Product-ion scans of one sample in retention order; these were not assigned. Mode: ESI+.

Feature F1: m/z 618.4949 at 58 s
strong (>30%): 601.3934 603.4033
medium (5-30%): 59.0646 133.0665 133.0877 147.0737 149.0952 161.1002 175.1073 219.0894 233.1840 275.1942 275.2035 319.2150

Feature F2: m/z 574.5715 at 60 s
strong (>30%): 277.2134 319.2166 557.3568
medium (5-30%): 89.0629 133.0816 149.0996 165.0800 481.7959 529.3171 557.3823 559.3710
weak (<5%): 175.1093

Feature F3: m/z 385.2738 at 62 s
strong (>30%): 57.0726 121.0644 133.0856 177.1104 277.2159 376.7581 385.2761
medium (5-30%): 89.0618 113.1312 147.0780 149.0957 165.0908 209.1163 233.1882

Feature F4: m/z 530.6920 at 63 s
strong (>30%): 133.1015 231.1775 275.1988 277.2149 335.2154 403.2220 515.3490
medium (5-30%): 89.0642 133.0853 161.0984 175.1148 177.1143 513.3474

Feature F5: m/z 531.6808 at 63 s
strong (>30%): 403.2361 515.3555
medium (5-30%): 89.0612 133.0874 177.1140 221.1387 233.1902 277.2165 321.2449
weak (<5%): 121.0655 165.0901 209.1168 365.2652 471.3254

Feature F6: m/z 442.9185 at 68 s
strong (>30%): 233.1884 315.1757 420.7755 427.2948 427.3123
medium (5-30%): 209.1100 315.1943
weak (<5%): 73.0269

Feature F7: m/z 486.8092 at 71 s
strong (>30%): 471.3370
medium (5-30%): 73.0290 177.1190 321.2368 359.1903

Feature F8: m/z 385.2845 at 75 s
strong (>30%): 272.1551 273.1588 385.2890
medium (5-30%): 77.0421 90.0618 121.0647 122.0680 123.0727 165.0902 167.0962 178.1136 234.2003 271.1563 376.7719

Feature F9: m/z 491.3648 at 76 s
strong (>30%): 474.3394 491.3638
medium (5-30%): 360.2134 361.2167 362.2150
weak (<5%): 89.0633 121.0647 133.0868 165.0913 166.0957 277.2280 278.2204 280.2281 473.3412

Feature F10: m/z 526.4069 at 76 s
strong (>30%): 526.4084
medium (5-30%): 100.1124 385.2750
weak (<5%): 55.0575 83.0871 315.1789 427.3051 466.2553 508.2773

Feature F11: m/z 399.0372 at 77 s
strong (>30%): 271.1542 383.2721
medium (5-30%): 317.2039 383.3014
weak (<5%): 165.0885

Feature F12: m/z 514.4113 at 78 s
strong (>30%): 88.1118 514.4081
medium (5-30%): 165.0894 406.2539 414.7613 497.3251
weak (<5%): 59.0633 121.0661 133.0831 177.1269 329.1875 385.1924 454.1475

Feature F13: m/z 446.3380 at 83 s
strong (>30%): 429.3153 446.3369
medium (5-30%): 166.1014 167.0984 316.1887 317.1870
weak (<5%): 89.0641 122.0734 123.0707 134.0995 165.0927 234.1932 315.1838 317.1721

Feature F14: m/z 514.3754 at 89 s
strong (>30%): 514.3761
medium (5-30%): 88.1135 133.0872 177.1092 303.2314 359.2051 406.2462 414.7663 497.3412 497.3716
weak (<5%): 100.1133 101.0590 121.0641 415.2120

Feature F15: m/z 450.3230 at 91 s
strong (>30%): 433.1504 450.3221
medium (5-30%): 71.0903 85.1032 121.0675 133.0826 177.1101 177.1210 319.2658 364.7232 385.7479 441.8204
weak (<5%): 441.8040

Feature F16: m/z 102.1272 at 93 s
strong (>30%): 102.1306
medium (5-30%): 60.0473 60.0836
weak (<5%): 58.0682 74.1012

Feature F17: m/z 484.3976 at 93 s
strong (>30%): 484.3965
medium (5-30%): 88.1135 467.3340
weak (<5%): 102.1248 161.0906 191.1038 355.1993 467.3664

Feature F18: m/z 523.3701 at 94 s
strong (>30%): 514.8497 523.3684
medium (5-30%): 57.0730 133.0843 147.0800 184.0775 430.7620 458.7863 486.8152 486.8371 515.3642
weak (<5%): 85.1003 89.0611 243.1567

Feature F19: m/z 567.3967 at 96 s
strong (>30%): 567.3951
medium (5-30%): 133.0842 333.2831 558.8829
weak (<5%): 57.0757 89.0602 121.0644 177.1158 209.1198 289.2515 326.1454 460.3064 474.7803 502.8203

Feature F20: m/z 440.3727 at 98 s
strong (>30%): 88.1127 367.0576 423.3047 440.3731
medium (5-30%): 100.1145 310.9922 311.1846 423.1240 423.1471
weak (<5%): 88.0779 161.0962 175.0112 317.2523 423.1021

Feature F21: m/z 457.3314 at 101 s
strong (>30%): 457.3348
medium (5-30%): 101.0611 121.0649 328.2864 420.7946 448.8280
weak (<5%): 77.0419 147.0817 165.0884 193.1266 209.1140 221.1314 327.1724 392.7581

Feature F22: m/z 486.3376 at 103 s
strong (>30%): 486.3390
medium (5-30%): 315.1852 441.3190 469.3502 477.8223
weak (<5%): 89.0635 103.0403 121.0647 133.0891 165.0950 221.1505 371.2462 393.7292 449.7885

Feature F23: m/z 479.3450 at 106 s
strong (>30%): 479.3435
medium (5-30%): 133.0885 165.0899 289.2462 333.2798 386.7366 414.7638 442.7986 470.8282
weak (<5%): 57.0743 89.0625 121.0655 309.1857 459.2796

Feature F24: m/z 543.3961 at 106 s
strong (>30%): 543.3915
medium (5-30%): 436.7720
weak (<5%): 133.0836 177.1103 243.1566 403.2392

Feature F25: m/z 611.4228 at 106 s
strong (>30%): 89.0601 133.0884 221.1292 259.2054 549.3035 552.2284 574.8806 602.8987
medium (5-30%): 221.1380

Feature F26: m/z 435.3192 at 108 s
strong (>30%): 435.3139
medium (5-30%): 89.0629 133.0900 147.0213 147.0829 165.0317 165.0870 177.1104 183.0408 229.0007 333.2775 342.7080 398.7767 426.8055

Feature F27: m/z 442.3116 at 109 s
strong (>30%): 57.0713 89.0610 100.1200 109.0689 227.1307 239.1321 271.1511 327.2210 349.7053 405.7681 407.2621 425.2470 425.3198 433.7850

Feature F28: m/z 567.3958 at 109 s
strong (>30%): 567.3942
medium (5-30%): 265.1608 474.7886 530.8492 558.8804
weak (<5%): 89.0585 121.0649 133.0825 177.1106 233.1817 277.2200 502.8215 505.1584 559.3861

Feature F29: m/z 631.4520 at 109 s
strong (>30%): 631.4484
medium (5-30%): 524.8284 614.4355
weak (<5%): 89.0567 133.0812 133.0893 147.0829 155.0957 177.1139 221.1382 309.1828 359.1647 614.4150 622.9202

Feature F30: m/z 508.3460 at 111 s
strong (>30%): 367.2833 508.3501
medium (5-30%): 229.0061 235.1163 415.7489 471.8044 499.8315
weak (<5%): 121.0670 165.0913

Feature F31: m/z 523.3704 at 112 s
strong (>30%): 523.3701
medium (5-30%): 430.7638 458.7891 486.8267 514.8586
weak (<5%): 57.0724 89.0620 133.0871 165.0936 177.1104 177.1218 309.1971 333.2849 458.8165

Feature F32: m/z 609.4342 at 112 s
strong (>30%): 104.1121 133.0866 184.0726 221.1458 233.1909 259.2057 434.2050 490.2328 493.2703 494.2930 502.8176 510.3541 549.3109
medium (5-30%): 446.2054

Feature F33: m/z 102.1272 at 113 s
strong (>30%): 60.0482 102.1305
medium (5-30%): 60.0831
weak (<5%): 60.0924

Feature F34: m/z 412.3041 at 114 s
strong (>30%): 101.0621 283.1537 412.3056
medium (5-30%): 395.2739
weak (<5%): 57.0350 209.1167 233.1975 283.1797 377.2733

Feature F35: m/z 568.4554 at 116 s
strong (>30%): 510.3543 568.4545
medium (5-30%): 100.1122 184.0720 492.3401
weak (<5%): 104.1110 551.2834

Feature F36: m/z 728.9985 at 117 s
strong (>30%): 728.9894
medium (5-30%): 133.0859 177.1097 664.4547 719.9990 720.9855
weak (<5%): 175.0934 222.1390 444.3259 488.3610 503.3072 591.3831 697.4382 720.9556

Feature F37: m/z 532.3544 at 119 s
strong (>30%): 403.2325 473.2628 515.3562
medium (5-30%): 104.1075 133.0856 165.0899 233.1904 277.2174 321.2433 327.2891
weak (<5%): 89.0608 121.0652 146.9804 177.1135

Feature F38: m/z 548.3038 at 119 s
strong (>30%): 531.2732 548.3069
medium (5-30%): 119.0861 133.0643 263.1263 307.1147 397.2006 411.1758 489.2422
weak (<5%): 235.1472

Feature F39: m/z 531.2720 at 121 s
strong (>30%): 119.0856 514.3792 531.2758
medium (5-30%): 133.0634 207.1390 235.1457 263.1284 307.1152 359.2022 360.2100 397.2024 401.2516 402.2543 513.3806

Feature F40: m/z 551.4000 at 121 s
strong (>30%): 534.2755 542.8870 551.3964
medium (5-30%): 119.0868 120.0914 133.0826 327.1913 371.2304 415.2543 503.2974 543.3866
weak (<5%): 57.0748 400.2085 459.2736

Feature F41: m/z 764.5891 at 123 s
strong (>30%): 635.3976 691.4604 747.5218
medium (5-30%): 89.0610 133.0861 177.1131 221.1481 265.1698 277.2162 289.2524 333.2789 377.3044 579.3359 762.1088

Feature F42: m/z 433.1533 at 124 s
strong (>30%): 433.1532
medium (5-30%): 215.1463 244.9974 279.1181 321.0282 335.1802 377.0919
weak (<5%): 57.0756 83.0514 91.0586 147.0248 147.1180 223.0449 223.0552

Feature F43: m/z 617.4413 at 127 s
strong (>30%): 617.4393
medium (5-30%): 133.0857 177.1103 520.3342 564.3514 591.3618 608.3757 608.9193
weak (<5%): 89.0628 309.1935 353.2129 459.2895 547.3253 600.4066

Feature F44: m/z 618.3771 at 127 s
strong (>30%): 618.3704
medium (5-30%): 88.1133 531.2650 609.4236
weak (<5%): 88.0774 89.0611 119.0875 133.0856 177.1114 307.1258 397.1898 503.3081 600.9077 601.4263

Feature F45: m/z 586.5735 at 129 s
strong (>30%): 59.0643 133.0803 372.2307 373.2464 471.3202 487.2388 537.3767 569.4062
medium (5-30%): 147.0753 177.1189 179.1250 277.2280 331.2607 513.3495

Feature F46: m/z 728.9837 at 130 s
strong (>30%): 728.9786
medium (5-30%): 177.1095 233.1797 520.3244 664.4615
weak (<5%): 57.0721 133.0843 165.0880 235.1256 277.2218 383.2801 406.2620 532.3838 620.4410

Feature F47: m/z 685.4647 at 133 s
strong (>30%): 685.4618
medium (5-30%): 133.0848 676.9537
weak (<5%): 89.0638 177.1115 277.2184 315.1849 319.2220 592.9045 653.4356 664.4645 667.9506 681.4391 683.2318

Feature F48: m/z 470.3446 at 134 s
strong (>30%): 470.3459
medium (5-30%): 103.0390 121.0639 223.0996 267.1155 267.1276 285.1321 285.1469 323.1859 379.2467 435.2971 435.3122
weak (<5%): 271.1538 379.2366

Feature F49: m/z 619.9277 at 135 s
strong (>30%): 603.4066 610.9179 611.4166 619.9274
medium (5-30%): 89.0621 133.0867 177.1160 213.0931 265.1644 277.2171 385.2245 491.2905 546.3375 602.4225

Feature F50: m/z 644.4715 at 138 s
strong (>30%): 515.3590 644.4690
medium (5-30%): 113.0974
weak (<5%): 95.0851 177.1204 403.2357 459.2942 471.3300 584.2904

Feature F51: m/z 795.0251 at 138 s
strong (>30%): 795.0222
weak (<5%): 89.0588 131.0699 133.0855 175.0950 177.1125 233.1922 247.2035 277.2152 555.3499 786.0145 786.5079 792.4877 793.4780

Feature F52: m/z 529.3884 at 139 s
strong (>30%): 520.8707 529.3879
medium (5-30%): 89.0606 133.0847 315.1776 415.2452 417.2778 459.2770 476.3000 520.3326
weak (<5%): 259.2037 265.1620 345.3108 512.3691

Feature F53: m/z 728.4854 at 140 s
strong (>30%): 728.4863
weak (<5%): 133.0857 177.1142 277.2138 335.2177 423.2607 477.3307 511.3362 519.8311 563.8558 620.4315 678.4645 711.4856 719.9705

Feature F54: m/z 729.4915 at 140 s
strong (>30%): 729.4921
weak (<5%): 89.0598 133.0873 175.0937 177.1066 233.1922 277.2183 344.2273 415.2534 476.3136 565.3755 609.3853 664.4507 708.5060

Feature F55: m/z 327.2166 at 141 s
strong (>30%): 98.9823 174.9924 250.9997
medium (5-30%): 251.0070 271.1512
weak (<5%): 80.9696

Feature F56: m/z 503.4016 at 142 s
strong (>30%): 503.4025
medium (5-30%): 317.1851 318.1910 373.2476 374.2509 429.3114 430.3112 486.2205 486.3684 486.3828
weak (<5%): 133.0845 209.1190 315.1761 316.1808

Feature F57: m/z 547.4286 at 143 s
strong (>30%): 547.4276
medium (5-30%): 361.2086 362.2193 417.2790 418.2750 473.3334 474.3393 530.4037
weak (<5%): 89.0579 166.0911 278.2138 360.2107 472.3369 488.2894

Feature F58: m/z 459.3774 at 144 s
strong (>30%): 273.1586 330.2251 442.3452 459.3762
medium (5-30%): 165.0934 271.1570 274.1612 329.2071 329.2293 385.2904 386.2777
weak (<5%): 121.0595 133.0925 272.1655

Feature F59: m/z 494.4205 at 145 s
strong (>30%): 494.4185
medium (5-30%): 100.1130
weak (<5%): 55.0574 83.0840 83.0933

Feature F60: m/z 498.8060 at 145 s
strong (>30%): 284.1783 285.1784 427.2987 481.4038
medium (5-30%): 59.0629 60.0839 89.0604 133.0882 177.1114 178.1126 283.1664 283.1822 315.1702 483.3663

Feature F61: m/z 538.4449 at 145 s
strong (>30%): 538.4444
medium (5-30%): 100.1127
weak (<5%): 83.0868 478.2954

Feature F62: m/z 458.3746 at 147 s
strong (>30%): 458.3726
medium (5-30%): 121.0652 271.1548 272.1573 273.1604 328.2189 329.2231 384.2825 385.2858 441.3456
weak (<5%): 122.0670 209.1148 327.2183 440.3467

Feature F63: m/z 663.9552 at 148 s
strong (>30%): 663.9536
medium (5-30%): 133.0858 177.1115 277.2148 535.3112 647.4339
weak (<5%): 233.1903 319.2307 321.2453 477.3242 498.8228 521.3448 565.3703 603.3998

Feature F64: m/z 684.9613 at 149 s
strong (>30%): 684.9578
medium (5-30%): 488.3606 675.9549 676.4355
weak (<5%): 133.0845 177.1097 233.1865 277.2112 303.2306 321.2429 344.2277 379.2520 432.2699 559.3729

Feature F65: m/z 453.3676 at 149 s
strong (>30%): 239.1460 240.1507 436.3762
medium (5-30%): 59.0654 89.0603 133.0875 178.1171 239.1727

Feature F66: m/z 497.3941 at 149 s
strong (>30%): 283.1747 284.1768 480.3946
medium (5-30%): 59.0628 89.0610 133.0916 134.0875 177.1115 178.1186
weak (<5%): 102.1261 133.0815

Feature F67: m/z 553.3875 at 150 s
strong (>30%): 544.8728 553.3848
medium (5-30%): 177.1179 424.2367 432.7488 488.8135 536.3516 545.3828
weak (<5%): 57.0779 128.0574 133.0859 239.1115 480.3001

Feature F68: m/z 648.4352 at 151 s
strong (>30%): 648.4349
medium (5-30%): 277.2148 519.3430 561.3942 630.4581 631.4265 631.4594
weak (<5%): 133.0878 177.1091 236.1735 403.2188 449.2647 507.3833 560.3914

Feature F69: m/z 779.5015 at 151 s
strong (>30%): 779.4965
medium (5-30%): 143.1529 719.3016 762.5436
weak (<5%): 133.0847 259.1999 277.2129 279.1523 352.7345 381.7357 447.7803 659.2924 770.9852 777.0474

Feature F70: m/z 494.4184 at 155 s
strong (>30%): 494.4193
medium (5-30%): 100.1132
weak (<5%): 57.0719 83.0846 492.8515

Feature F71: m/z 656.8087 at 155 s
strong (>30%): 583.2468 639.3079
medium (5-30%): 527.1873 582.2445 637.3049
weak (<5%): 526.1800 581.2394 640.3106

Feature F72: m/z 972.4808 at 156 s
strong (>30%): 637.3027
medium (5-30%): 581.2424 638.3060 654.3293 972.4717

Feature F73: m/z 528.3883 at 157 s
strong (>30%): 528.3893
medium (5-30%): 315.1805 371.2452
weak (<5%): 89.0592 121.0646 133.0855 165.0896 177.1210 209.1169 221.1550 277.2144 343.1831 399.2368 427.3032

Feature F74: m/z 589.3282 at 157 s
strong (>30%): 589.3273
medium (5-30%): 59.0613 460.2946 516.3384
weak (<5%): 59.0781 177.1117 233.1949 277.2164 403.2310 404.2427 459.2892 571.4302 572.4074 572.4327

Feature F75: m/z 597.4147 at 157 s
strong (>30%): 597.4134
medium (5-30%): 247.2033 515.3539 576.4037
weak (<5%): 133.0875 233.1988 256.1779 277.2178 345.2379 363.2607 433.3127 471.3333 504.8586 532.3849

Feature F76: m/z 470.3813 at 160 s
strong (>30%): 271.1570 327.2151 470.3815
medium (5-30%): 121.0635 165.0956 341.2311 383.2815 397.2928 453.3555
weak (<5%): 133.0850 177.1124 221.1553 383.2630 453.3819

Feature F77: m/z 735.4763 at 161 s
strong (>30%): 735.4771
medium (5-30%): 487.0957
weak (<5%): 99.0931 133.0876 219.1239 233.1936 247.2052 265.1666 381.7180 429.2358 511.3226 559.3580 637.3090 722.4622

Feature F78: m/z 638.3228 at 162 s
strong (>30%): 582.2435
medium (5-30%): 337.0237 393.0882 470.1259 525.1805 526.1850 581.2416
weak (<5%): 338.0242 394.0907 469.1180

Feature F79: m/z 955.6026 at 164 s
strong (>30%): 955.6135
weak (<5%): 133.0869 233.1895 259.2065 277.2140 854.3328 895.3521 952.5488

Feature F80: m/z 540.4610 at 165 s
strong (>30%): 88.1136 540.4582
medium (5-30%): 121.0632 165.0897 191.0977 277.2134
weak (<5%): 327.2092

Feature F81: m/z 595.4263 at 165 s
strong (>30%): 595.4229
medium (5-30%): 233.1837 530.8549 586.9187
weak (<5%): 57.0712 89.0627 121.0672 133.0872 149.0979 165.0882 177.1084 221.1395 342.3061 474.7885

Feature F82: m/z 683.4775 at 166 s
strong (>30%): 683.4838
medium (5-30%): 277.2256 623.3341
weak (<5%): 131.0704 133.0829 233.1873

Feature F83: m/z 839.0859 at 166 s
strong (>30%): 233.1897 277.2157
medium (5-30%): 121.0643 133.0855 147.0812 165.0901 175.0970 278.2184 321.2425 830.5433 836.3622

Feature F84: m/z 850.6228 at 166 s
strong (>30%): 850.6209
medium (5-30%): 833.5908
weak (<5%): 133.0878 177.1130 184.0798 187.1085 353.2124 375.3289 531.2754 721.4489 721.4802 721.4982 735.4753 833.5425

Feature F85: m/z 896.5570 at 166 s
strong (>30%): 896.5610
medium (5-30%): 878.6448 879.6241
weak (<5%): 133.0886 277.2194 879.5341

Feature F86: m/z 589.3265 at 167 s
strong (>30%): 589.3250
medium (5-30%): 59.0624
weak (<5%): 133.0865 147.0810 165.0900 178.1155 191.1031 233.1908 515.3555

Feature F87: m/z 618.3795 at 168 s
strong (>30%): 88.1135 618.3795
medium (5-30%): 88.0760 119.0841 133.0833 177.1116 397.2028 411.1748 488.3313 531.2759 553.3774 600.4445 601.4537 609.9033

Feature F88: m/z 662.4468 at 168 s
strong (>30%): 662.4466
medium (5-30%): 653.9449
weak (<5%): 89.0621 133.0860 177.1116 233.1864 277.2167 321.2429 532.3705 547.3640 645.4763 645.5032 653.9221 660.3206

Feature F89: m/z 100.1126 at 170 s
strong (>30%): 55.0569 83.0872 100.1137

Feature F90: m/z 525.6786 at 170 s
strong (>30%): 227.1290 508.3686 525.6786
medium (5-30%): 59.0644 133.0853 166.0945 198.0855 228.1430 349.2316 352.2304 377.2275 395.2452 396.2405 508.3905

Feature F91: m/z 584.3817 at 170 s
strong (>30%): 584.3799
medium (5-30%): 177.1109 539.2448
weak (<5%): 57.0750 89.0645 102.1338 121.0647 133.0930 147.0810 165.0905 277.2125

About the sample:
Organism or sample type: Rattus norvegicus
Material: isolated skeletal muscle mitochondria (gastrocnemius)
Method: positive mode
Treatment: 10 minutes exercise
Strain: high capacity runner (HCR)
Project: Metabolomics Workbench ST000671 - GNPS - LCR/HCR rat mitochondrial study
